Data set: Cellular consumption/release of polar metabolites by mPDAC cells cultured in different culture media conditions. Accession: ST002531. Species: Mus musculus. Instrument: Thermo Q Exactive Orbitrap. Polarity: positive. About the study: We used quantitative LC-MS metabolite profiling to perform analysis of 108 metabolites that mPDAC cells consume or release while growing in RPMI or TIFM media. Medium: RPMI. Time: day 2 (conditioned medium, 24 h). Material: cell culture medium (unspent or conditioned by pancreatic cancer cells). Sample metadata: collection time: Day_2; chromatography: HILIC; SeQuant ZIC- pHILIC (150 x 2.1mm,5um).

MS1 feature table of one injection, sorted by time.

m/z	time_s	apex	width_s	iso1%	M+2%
283.166	775	4.5e4	42	-	-
234.134	775	4.4e4	11	-	-
236.129	775	4.3e4	14	-	-
133.102	777	6.1e5	20	-	-
120.104	777	6.0e5	7	-	-
133.109	777	2.0e5	8	-	-
211.075	777	1.3e5	29	-	-
159.538	777	1.2e5	11	-	-
212.085	777	1.1e5	22	-	-
201.160	777	9.6e4	49	-	-
160.181	777	8.8e4	20	-	-
138.122	777	8.2e4	8	-	-
139.051	777	6.7e4	110	-	-
523.459	777	6.3e4	25	-	-
208.134	777	6.2e4	12	-	-
319.162	777	5.7e4	7	-	-
250.889	777	5.1e4	35	-	-
187.108	777	5.0e4	53	-	-
142.123	777	5.0e4	22	-	-
221.038	777	4.9e4	14	-	-
256.783	777	4.6e4	23	-	-
193.134	778	2.5e5	170	-	-
140.119	778	1.2e5	29	-	-
158.097	778	1.1e5	8	-	-
300.202	778	7.3e4	40	-	-
662.515	778	6.3e4	22	-	-
553.909	778	6.2e4	10	-	-
440.386	778	5.8e4	28	-	-
216.328	778	4.9e4	28	-	-
753.773	778	4.6e4	20	-	-
344.186	779	2.5e5	13	-	-
331.134	779	1.6e5	13	-	-
283.026	779	7.1e4	23	-	-
71.069	779	6.9e4	22	-	-
335.075	779	6.4e4	10	-	-
163.076	779	6.0e4	16	-	-
277.180	779	6.0e4	23	-	-
102.128	779	5.9e4	25	-	-
294.207	779	5.9e4	81	-	-
278.212	779	5.4e4	47	-	-
411.561	779	4.6e4	14	-	-
129.114	779	4.5e4	12	-	-
165.625	779	4.4e4	31	-	-
297.021	780	1.0e5	20	-	-
275.039	780	9.0e4	18	-	-
177.087	780	9.0e4	16	-	-
336.327	780	7.5e4	36	-	-
169.098	780	7.2e4	29	-	-
199.108	780	6.4e4	18	-	-
215.095	780	5.7e4	56	-	-
257.223	780	5.4e4	25	-	-
158.118	780	5.1e4	30	-	-
74.024	780	5.0e4	14	-	-
192.160	780	4.5e4	16	-	-
155.079	781	3.3e5	14	-	-
133.113	781	2.5e5	14	-	-
270.205	781	2.2e5	11	-	-
138.109	781	1.5e5	12	-	-
133.119	781	1.2e5	14	-	-
161.097	781	1.2e5	70	-	-
133.138	781	9.5e4	18	-	-
180.045	781	8.9e4	176	-	-
309.152	781	8.5e4	13	-	-
212.129	781	7.5e4	54	-	-
159.596	781	6.5e4	14	-	-
264.160	781	6.4e4	49	-	-
159.476	781	6.1e4	31	-	-
355.041	781	5.8e4	14	-	-
424.007	781	5.8e4	14	-	-
350.417	781	5.6e4	31	-	-
174.128	781	4.8e4	17	-	-
116.084	781	4.7e4	20	-	-
133.083	783	3.2e5	12	-	-
217.054	783	2.0e5	19	-	-
133.107	783	1.7e5	17	-	-
139.111	783	1.5e5	23	-	-
220.134	783	1.3e5	45	-	-
198.113	783	8.4e4	45	-	-
293.223	783	6.2e4	35	-	-
336.150	783	6.1e4	10	-	-
138.099	783	6.1e4	19	-	-
159.479	783	5.7e4	13	-	-
84.064	783	5.6e4	17	-	-
138.128	783	5.3e4	16	-	-
360.180	783	5.3e4	29	-	-
100.076	783	5.3e4	32	-	-
294.446	783	5.1e4	32	-	-
154.087	783	4.9e4	71	-	-
250.192	783	4.7e4	74	-	-
168.776	783	4.6e4	23	-	-
199.181	784	2.0e5	265	-	-
290.270	784	1.5e5	266	-	-
133.087	784	1.4e5	22	-	-
182.078	784	1.1e5	19	-	-
133.057	784	9.5e4	10	-	-
212.106	784	8.5e4	12	-	-
213.094	784	7.1e4	20	-	-
662.497	784	6.4e4	6	-	-
252.145	784	6.2e4	66	-	-
419.316	784	5.3e4	27	-	-
